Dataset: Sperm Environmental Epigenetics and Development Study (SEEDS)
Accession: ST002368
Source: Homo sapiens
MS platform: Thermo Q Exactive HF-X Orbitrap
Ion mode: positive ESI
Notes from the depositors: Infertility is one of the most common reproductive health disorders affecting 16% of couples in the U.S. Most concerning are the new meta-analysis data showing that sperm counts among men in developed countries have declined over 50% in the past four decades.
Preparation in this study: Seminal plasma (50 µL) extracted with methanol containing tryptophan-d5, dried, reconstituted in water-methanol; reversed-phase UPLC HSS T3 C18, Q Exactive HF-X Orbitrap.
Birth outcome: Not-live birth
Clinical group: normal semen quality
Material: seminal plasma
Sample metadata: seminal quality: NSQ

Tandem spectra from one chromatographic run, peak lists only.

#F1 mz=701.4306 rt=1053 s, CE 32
184.0735 100
86.0965 9
125.0000 7

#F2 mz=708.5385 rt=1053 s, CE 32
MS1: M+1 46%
708.5378 100
302.7975 8
333.5569 5
215.6402 5
80.7967 4
52.7467 4

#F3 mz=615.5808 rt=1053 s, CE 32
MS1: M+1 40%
615.5864 100
68.3937 4
80.9483 3
233.7313 2

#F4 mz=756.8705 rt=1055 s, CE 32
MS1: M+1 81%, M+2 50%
237.0795 100
184.0746 52
238.0800 34
590.0263 28
65.0199 26
194.0028 23

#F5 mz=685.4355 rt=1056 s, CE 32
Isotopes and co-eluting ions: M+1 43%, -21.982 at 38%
685.4341 100
317.2102 2
184.0744 2
80.9475 1
279.7995 1
56.0343 1
149.0413 1

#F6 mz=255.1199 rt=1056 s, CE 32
80.9479 100
87.0804 75
212.8818 70
76.9333 70
223.0960 40
230.8911 33
216.8917 29
196.9551 26
241.0401 23
198.8814 22
227.0228 21
98.9848 20
105.0326 19
84.9598 19
199.1315 18
241.9924 18
213.0081 17
109.0998 15
63.0339 15
78.0294 14

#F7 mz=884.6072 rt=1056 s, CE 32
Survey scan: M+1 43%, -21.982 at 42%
884.6061 100
184.0731 13
722.5603 6
80.9481 4
302.8072 3
185.0766 3
347.0977 3
225.1790 3
195.8671 2

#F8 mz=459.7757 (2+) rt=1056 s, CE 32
264.2686 100
80.9480 68
237.0784 51
597.9579 40
97.2860 38
63.8533 32

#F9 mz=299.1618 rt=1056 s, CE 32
216.8905 100
254.8633 82
199.8894 74
200.8979 71
213.9062 59
198.8799 52
215.8901 45
270.8202 45
80.9481 44
214.9124 43
268.9641 42
284.9140 38
82.9452 36
228.8884 33
90.9770 28
286.9323 27
212.9056 25
182.8855 24
226.8771 23
255.8623 22
222.8825 22
239.8762 21

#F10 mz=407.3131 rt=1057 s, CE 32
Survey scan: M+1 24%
407.3133 100
80.9477 1
266.9182 1
60.9227 1

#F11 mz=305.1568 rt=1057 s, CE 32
305.1578 100
220.8838 44
218.8681 35
202.8734 29
201.8656 13
219.8751 13
290.9629 12
67.9350 10
203.8794 9
234.9001 7
242.9057 5
51.9403 5
221.8844 5
216.8887 5
230.8681 4
84.9376 4
277.8520 4
217.8582 3
102.9483 3
276.8510 3
232.8823 3
200.8573 2

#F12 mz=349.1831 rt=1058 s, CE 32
349.1826 100
272.9820 8
320.9572 6
218.8891 5
200.8802 4
302.9448 4
216.8735 3
139.0155 2
80.9479 2
302.7614 1
82.9449 1
64.9774 1
215.0231 1
217.8790 1
268.9930 1

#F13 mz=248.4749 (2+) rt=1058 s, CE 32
227.4513 100
159.0656 78
188.0224 77
189.0065 44
147.9912 36
220.4424 36
233.1539 34
236.4532 33
234.0308 32
217.0070 32
146.9743 30
186.0063 28
163.0372 21
236.0120 20
99.0441 20
235.0226 19
227.9523 18
203.0281 18
83.2145 16
175.9878 16
476.9453 15
115.0744 15

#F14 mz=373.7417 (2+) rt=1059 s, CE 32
284.2672 100
184.0736 89
283.2643 35
364.7359 31
306.9420 30
324.9499 29
90.9763 26
80.9478 25
312.9329 20
86.0960 19
199.0021 18
178.9037 17
63.5613 14
150.5005 14
74.5622 14
99.6913 13
88.5056 13

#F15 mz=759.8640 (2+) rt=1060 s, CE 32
184.0734 100
598.8909 61
439.9144 24
599.8924 20
757.8696 18
596.8951 12
340.2953 8
185.0777 8
600.8878 8
453.9229 8
435.9238 7
339.2882 7
584.8926 7
437.9184 7
405.8765 6
125.0006 6
612.8943 6
597.8979 5
291.8063 5
423.8837 5
761.8768 5
184.0356 4

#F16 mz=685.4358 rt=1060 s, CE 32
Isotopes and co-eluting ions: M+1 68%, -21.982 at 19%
685.4318 100
317.2089 3
184.0716 2
80.9477 1
265.2739 1
215.7922 1
264.2744 1
590.7611 1
86.1040 1
52.9432 1
302.7776 1
79.9523 1
74.9896 1

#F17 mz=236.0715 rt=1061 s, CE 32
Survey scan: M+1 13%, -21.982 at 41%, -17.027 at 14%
107.9616 100
174.0063 87
176.0229 41
125.9710 29
108.9589 28
130.9438 25
175.9974 24
83.9298 23
207.9674 19
51.9403 18
127.9680 17
189.9568 17
80.9477 16
236.0753 16
106.9439 16
106.9638 16
119.9511 15
105.0336 14
221.9552 13
90.9770 11
222.0305 11
101.9399 11

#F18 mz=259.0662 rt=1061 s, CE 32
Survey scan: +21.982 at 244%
245.0507 100
215.0404 95
185.0301 31
219.8763 17
197.0298 14
218.8679 14
167.0188 10
227.0513 9
201.8659 7
201.0273 6
213.0275 5
183.0165 5
67.9352 5
231.0373 4
203.8835 4
51.9403 4
220.8811 4
80.9477 4
84.9376 3
202.8764 3
170.1194 3
212.9760 3

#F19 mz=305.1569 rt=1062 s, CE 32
305.1579 100
220.8839 50
218.8682 40
202.8732 33
219.8754 14
201.8654 13
290.9618 13
67.9350 11
203.8799 10
234.8995 8
51.9403 6
242.9063 6
216.8897 6
221.8836 5
230.8657 4
84.9374 4
232.8838 3
102.9478 3
277.8508 3
217.8596 3
276.8544 2
272.9520 2

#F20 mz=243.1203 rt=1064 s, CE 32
196.9755 100
105.0336 64
220.8844 55
202.8732 30
214.9853 27
224.9696 26
210.9886 14
229.0009 13
206.9625 11
100.1121 10
208.9743 8
229.9985 8
234.8996 8
215.9832 7
166.9464 7
221.8858 6
104.1078 6
226.9863 6
218.8733 6
216.8856 6
168.9781 5
67.9350 5

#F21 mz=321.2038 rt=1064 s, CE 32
306.9412 100
222.8830 79
206.8885 74
204.8731 65
188.8789 45
220.8731 33
221.8831 25
289.1767 22
205.8808 19
307.9432 17
218.8873 17
288.9316 16
84.9381 16
203.8662 14
232.8688 14
72.9373 14
163.0066 14
175.0069 13
70.9419 13
202.8834 12
292.9512 12
250.8822 10

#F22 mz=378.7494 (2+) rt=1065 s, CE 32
349.9085 100
264.2681 87
97.0283 87
85.0285 81
350.4094 57
57.0703 57
340.9053 56
145.0499 51
177.9689 46
378.7502 44
373.2028 38
236.9901 37
350.1602 37
332.1754 34
256.2611 32
350.9148 32
347.1726 31
69.0342 28
237.9882 26
127.0386 26
359.4184 25
85.1010 24

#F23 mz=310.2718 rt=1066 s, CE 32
310.2725 100
209.8833 22
149.9860 22
72.9372 17
191.8748 15
295.9582 14
208.8821 14
263.9805 13
190.8745 10
207.8745 9
225.0427 8
192.8747 8
225.8829 8
210.8809 7
218.8697 6
90.9474 6
80.9479 6
241.0412 5
281.8432 5
238.8774 4

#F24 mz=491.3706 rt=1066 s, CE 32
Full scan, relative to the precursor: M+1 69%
491.3742 100
80.9482 10
54.5938 3
447.5770 3
90.9771 3
145.5380 3
194.3168 3
62.4161 2

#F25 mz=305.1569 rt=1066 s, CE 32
305.1580 100
220.8839 50
218.8680 37
202.8733 32
219.8750 13
290.9622 13
201.8657 13
67.9350 11
203.8793 9
234.8992 8
51.9403 6
216.8892 6
242.9047 6
221.8842 4
84.9381 4
232.8852 3
230.8656 3
217.8576 3
277.8542 3
102.9488 2
200.8575 2
276.8538 2

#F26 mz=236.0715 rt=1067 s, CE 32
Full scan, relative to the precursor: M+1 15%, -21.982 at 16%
107.9615 100
174.0062 73
125.9718 43
176.0228 38
175.9984 24
207.9660 24
108.9595 20
83.9297 20
51.9404 20
130.9437 19
221.9552 16
189.9562 16
119.9510 15
80.9478 15
106.9635 14
127.9686 13
82.9446 13
208.0477 11
106.9439 11
105.0336 10
193.9971 10
101.9399 10

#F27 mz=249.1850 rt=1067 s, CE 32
249.1861 100
233.1544 9
147.9909 3
189.0078 2
146.9745 2
217.0077 2
227.9518 1
235.0195 1
96.9377 1
209.8759 1
163.0404 1
220.9456 1
116.9860 1
161.0950 1
241.8598 1
57.9341 1
105.0337 1
132.9599 1
217.1233 1
191.1069 1
190.9989 1
204.9997 1

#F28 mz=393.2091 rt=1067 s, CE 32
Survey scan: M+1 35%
393.2057 100
80.9475 3
353.1761 2
266.9831 2
149.0591 2
349.3984 2
90.9756 1
178.9015 1

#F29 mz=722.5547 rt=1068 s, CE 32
722.5585 100
184.0728 15
60.0809 11
80.9485 5
353.2452 5

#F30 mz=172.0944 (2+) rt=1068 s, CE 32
159.0133 100
158.0173 50
130.9820 8
112.9547 8
110.9406 7
116.9662 7
156.9968 6
144.9980 5
141.0027 4
129.9860 4
80.9451 4
156.0014 3
110.9568 3
115.9703 3
140.0068 3
144.0011 2
98.9555 2
97.9334 2
79.9488 2
158.9634 2
108.9420 2

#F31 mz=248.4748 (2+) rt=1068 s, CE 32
227.4529 100
159.0652 99
188.0220 83
234.0310 55
235.0184 54
147.9901 53
233.1536 45
227.9514 44
236.4582 38
186.0083 37
220.4447 35
217.0118 34
189.0065 33
205.0022 28
99.0432 28
146.9738 26
182.1077 23
289.9192 22
57.9354 22
121.4019 19
66.3139 18

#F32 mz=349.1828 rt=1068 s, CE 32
349.1829 100
272.9823 8
320.9601 6
200.8788 5
218.8901 5
302.9455 4
216.8733 4
139.0156 2
80.9477 2
302.7822 2
338.9659 1
82.9441 1
215.0208 1
168.1942 1

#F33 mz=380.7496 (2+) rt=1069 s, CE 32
100.1121 100
184.0724 45
86.0961 16
235.0237 12
302.7728 12
221.1574 11
90.9762 10
69.6028 10
176.9222 10
105.0351 10
293.1476 10
240.6220 9
244.7318 9

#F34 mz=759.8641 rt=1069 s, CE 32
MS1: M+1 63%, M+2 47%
184.0735 100
598.8922 25
439.9178 20
125.0014 11
185.0793 11
86.0972 9
80.9481 9
453.9278 7
88.9756 7
218.7997 6

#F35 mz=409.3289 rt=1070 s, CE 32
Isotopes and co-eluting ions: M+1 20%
409.3304 100
184.0738 2
370.2476 1
370.7485 1
86.0961 1
180.0418 1
215.9456 1
102.0916 1

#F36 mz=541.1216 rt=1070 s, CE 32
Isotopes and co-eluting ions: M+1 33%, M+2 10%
541.1212 100
302.7697 2

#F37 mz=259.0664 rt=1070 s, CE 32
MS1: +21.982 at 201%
245.0511 100
215.0403 95
185.0299 29
218.8678 17
219.8757 16
197.0294 16
167.0194 11
227.0511 9
183.0135 7
201.8660 7
201.0241 6
231.0376 5
67.9345 5
213.0283 4
203.8827 4
220.8834 4
51.9401 3
58.0652 3
170.1170 3
84.9373 3
202.8712 2
144.9593 2

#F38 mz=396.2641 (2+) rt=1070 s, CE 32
184.0735 100
371.7453 42
371.2461 29
293.1517 22
370.7437 16
86.0964 13
294.1595 12
380.7504 10
259.0023 9
496.2464 8
300.1593 7
387.7578 6
124.9999 5
264.2683 5
293.6529 5
57.0701 4
256.0029 4
93.0699 3
95.0856 3
104.1069 3
380.2511 3
558.4255 3

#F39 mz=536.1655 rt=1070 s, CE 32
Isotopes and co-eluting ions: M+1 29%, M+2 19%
299.0618 100
262.2535 33
149.0452 27
167.0550 24
281.0512 24
415.0396 16
344.9764 15
73.0471 13
359.0280 12
503.1112 10
91.0561 9
239.0963 8
223.0632 6
283.0315 6
225.0446 5
221.0872 4
326.9669 4
280.2636 4
494.2874 3
104.1078 3
503.3099 3

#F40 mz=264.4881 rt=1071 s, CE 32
227.9523 100
146.9746 68
96.9380 42
234.9612 36
236.9582 36
74.9377 34
209.8793 32
220.9458 29
128.9646 28
57.9354 27
210.8804 26
72.9377 24
203.8832 21
235.9619 21
243.9651 20
241.8607 19
201.8652 18
229.9511 17
135.9712 16
106.9602 16
114.9490 15
99.0811 15

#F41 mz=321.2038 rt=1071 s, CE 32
306.9416 100
206.8887 87
204.8719 66
222.8831 65
188.8787 41
220.8695 25
221.8849 18
288.9333 18
84.9382 16
72.9373 16
70.9417 16
218.8967 16
307.9420 15
202.8845 15
205.8789 15
189.8850 14
289.1828 13
292.9511 12
163.0076 12
203.8702 12
302.7716 12
250.8752 10

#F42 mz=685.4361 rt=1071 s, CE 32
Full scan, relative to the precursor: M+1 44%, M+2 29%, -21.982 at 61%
184.0735 100
86.0963 13
124.9999 8
264.2691 8
104.1069 3
502.4936 3
317.2105 2
60.0811 2

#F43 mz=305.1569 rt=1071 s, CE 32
305.1573 100
220.8839 57
218.8680 45
202.8731 39
290.9624 15
67.9350 15
201.8657 15
219.8743 14
203.8799 12
234.8998 9
242.9035 7
51.9404 7
216.8901 6
221.8851 5
230.8677 4
84.9381 4
232.8828 4
102.9476 4
217.8598 3
236.8768 2
272.9519 2
184.8622 2

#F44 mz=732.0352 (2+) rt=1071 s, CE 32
184.0735 100
732.0358 33
521.2653 22
522.2643 13
104.1071 13
520.5096 10
264.2683 10
472.2843 10
471.7849 8
502.4989 8
125.0001 5
280.2632 5
723.0323 5
523.2637 4
185.0768 4
258.0040 4
759.4963 4
884.4900 4
462.7803 4
472.7839 3
463.2813 3
521.5125 3

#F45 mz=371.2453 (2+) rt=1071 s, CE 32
184.0735 100
293.1520 21
322.9515 18
304.9410 17
362.2598 14
86.0964 14
202.8736 11
311.2951 9
310.9314 9
264.2689 8
293.6537 6
300.1606 6
362.7599 6
218.8690 6
324.9470 5
124.9999 5
220.8832 5
294.1592 5
292.9225 5
259.0016 5
180.9586 4
256.0062 4

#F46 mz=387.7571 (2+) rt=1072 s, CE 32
184.0735 100
371.7456 36
371.2481 24
293.1517 21
372.2450 15
294.1562 14
86.0966 14
259.0016 13
293.6531 8
496.2464 7
264.2676 7
370.7365 6
300.1603 6
387.7600 6
380.7522 6
124.9998 6
57.0703 4
185.0777 4
104.1073 4
93.0697 4
362.2589 3
294.6608 3

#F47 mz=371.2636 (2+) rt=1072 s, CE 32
184.0734 100
371.2609 29
293.1515 18
322.9515 17
304.9418 15
86.0964 15
362.2602 14
202.8737 12
310.9315 9
264.2687 8
218.8682 6
124.9994 6
259.0010 6
220.8846 5
300.1615 5
293.6511 5
294.1578 5
324.9495 4
312.2996 4
256.0075 4
57.0704 4
104.1071 3

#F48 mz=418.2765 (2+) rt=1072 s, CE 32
184.0732 100
371.7442 29
371.2457 28
370.7458 16
372.2458 16
293.1522 16
294.1555 15
380.7480 13
86.0964 11
380.2515 9
125.0001 6
293.6558 6
300.1605 6
294.6543 5
387.7619 5
264.2684 5
259.0023 5
381.2498 4
185.0784 4
372.7426 4
558.4191 3
496.2465 3

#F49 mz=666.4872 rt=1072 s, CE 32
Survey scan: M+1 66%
542.4911 100
666.4839 54
146.9819 42
502.4964 5
280.2634 3

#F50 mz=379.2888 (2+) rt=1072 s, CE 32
370.2455 100
256.0025 43
184.0737 36
370.7474 30
369.7488 26
363.2767 22
86.0964 18
93.0701 16
372.2843 15
104.1072 14
363.7746 13
264.2707 13
354.2735 10
434.1736 9
81.0702 9
260.1363 9
372.7859 8
196.9293 8
135.1179 8
240.1622 8
95.0856 8
79.0540 8

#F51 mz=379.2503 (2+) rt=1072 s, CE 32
370.2453 100
256.0031 45
370.7456 37
184.0734 33
369.7457 24
363.2749 24
86.0970 15
434.1735 14
372.2844 13
93.0703 13
104.1069 13
95.0858 12
354.2730 12
461.3001 11
57.0701 11
264.2688 10
121.1013 10
81.0698 10
79.0542 9
350.4098 8
493.2537 8
260.1358 7

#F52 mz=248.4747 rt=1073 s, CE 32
188.0238 100
159.0650 96
233.1557 72
147.9911 59
227.9514 49
186.0078 48
146.9744 38
96.9383 37
234.0332 36
99.0446 35
116.9838 31
189.0049 31
163.0399 26
205.0015 23
235.0120 22
216.0962 21
220.0424 21
114.9496 20
115.0763 20
137.8539 17

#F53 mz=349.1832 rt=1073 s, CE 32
349.1827 100
320.9582 7
272.9809 5
302.9478 5
218.8895 4
200.8805 4
216.8731 3
250.9671 1
139.0146 1
178.1577 1

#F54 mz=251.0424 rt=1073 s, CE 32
98.9842 100
173.0109 69
161.0108 42
219.0190 41
85.0645 25
210.8756 20
116.9843 20
57.9350 20
99.0799 18
149.0237 13
174.9915 13
132.9783 13
158.9946 11
149.9859 11
143.0011 10
237.0045 10
189.0084 9
196.9180 9
191.0244 9
146.9723 8
117.0918 8
209.8745 8

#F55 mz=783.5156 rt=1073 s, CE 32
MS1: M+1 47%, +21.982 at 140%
542.4910 100
725.5553 63
666.4822 56
146.9822 40
86.0964 33
184.0740 13
578.8859 4
502.4920 4
104.1066 4
71.0729 4
564.8795 3
74.0492 2
280.2670 2
424.8783 2

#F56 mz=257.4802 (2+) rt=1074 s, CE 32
210.9728 100
196.9560 88
180.9616 63
218.8830 45
125.0255 44
202.8840 44
194.9770 41
217.8836 40
224.9870 29
219.8844 20
228.9848 17
140.0688 17
199.8763 16
182.9418 15
80.9478 15
227.4537 15
225.0720 14
203.8815 14
242.9973 13
200.8949 13
145.9669 12
166.9468 12

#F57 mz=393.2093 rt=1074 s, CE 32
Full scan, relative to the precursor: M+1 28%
393.2069 100
266.9781 2
184.0727 2
149.0595 2
244.7943 2
236.1099 1
308.2028 1

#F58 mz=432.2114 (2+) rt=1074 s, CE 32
432.2110 100
184.0748 41
453.8943 21
312.2982 20
158.9622 20
404.9220 19
133.0868 19
90.9775 17
297.7965 16
111.1147 15
203.2078 15

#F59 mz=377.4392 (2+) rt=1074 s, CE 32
349.4081 100
349.9081 57
296.9513 33
340.3985 31
278.9435 29
358.4127 26
356.4166 21
321.3765 18
260.9316 17
356.9175 17
316.9587 16
330.9758 15
346.9158 14
90.9769 14
202.8758 13
340.9002 13
348.9105 12
314.9617 12
328.9036 11
331.1691 10
337.4085 10
302.7993 9

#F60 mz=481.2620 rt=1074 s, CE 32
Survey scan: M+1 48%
481.2616 100
419.8562 3
467.9041 3
216.1108 3
184.0732 3
